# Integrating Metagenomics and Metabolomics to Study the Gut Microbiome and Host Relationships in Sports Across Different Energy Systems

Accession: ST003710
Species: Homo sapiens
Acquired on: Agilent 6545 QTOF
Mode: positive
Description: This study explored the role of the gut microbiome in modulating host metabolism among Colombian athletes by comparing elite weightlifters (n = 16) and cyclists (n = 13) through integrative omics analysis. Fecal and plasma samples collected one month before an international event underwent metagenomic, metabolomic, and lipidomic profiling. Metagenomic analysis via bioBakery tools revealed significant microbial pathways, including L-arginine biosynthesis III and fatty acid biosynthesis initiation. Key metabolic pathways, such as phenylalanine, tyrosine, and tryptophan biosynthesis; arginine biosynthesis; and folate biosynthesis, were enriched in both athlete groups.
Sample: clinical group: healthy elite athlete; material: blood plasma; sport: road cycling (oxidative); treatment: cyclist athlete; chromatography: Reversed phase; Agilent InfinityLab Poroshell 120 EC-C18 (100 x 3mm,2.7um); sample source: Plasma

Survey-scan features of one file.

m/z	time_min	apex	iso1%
211.145	4.02	3.6e3	-
943.990	4.06	1.0e3	-
959.963	4.07	1.3e3	-
77.039	4.09	1.2e3	-
118.943	4.11	1.7e3	-
476.306	4.12	7.0e3	-
699.407	4.19	5.2e3	54
202.107	4.20	1.5e3	-
350.209	4.22	1.2e3	-
222.032	4.25	2.7e3	-
180.022	4.27	1.6e3	-
503.306	4.32	1.9e3	-
117.936	4.32	1.6e3	-
416.250	4.32	1.1e3	-
102.092	4.34	1.4e3	-
84.937	4.34	1.2e3	-
79.006	4.37	1.1e3	-
75.974	4.42	1.3e3	-
260.186	4.47	6.1e3	-
121.072	4.47	1.5e3	-
120.081	4.47	1.3e3	-
122.054	4.49	1.8e3	-
547.332	4.50	1.5e3	-
146.060	4.52	1.1e3	-
85.945	4.55	1.9e3	-
102.013	4.55	1.1e3	-
460.277	4.57	1.9e3	-
119.089	4.57	1.3e3	-
106.992	4.58	3.0e3	-
156.975	4.58	1.1e3	-
160.075	4.60	1.4e3	-
130.065	4.62	7.6e3	-
582.421	4.62	1.0e3	-
188.070	4.63	1.2e3	-
165.055	4.65	1.3e3	-
608.385	4.67	5.4e3	-
381.298	4.67	1.1e3	-
239.092	4.72	2.0e3	-
193.086	4.72	1.8e3	-
179.070	4.72	1.8e3	-
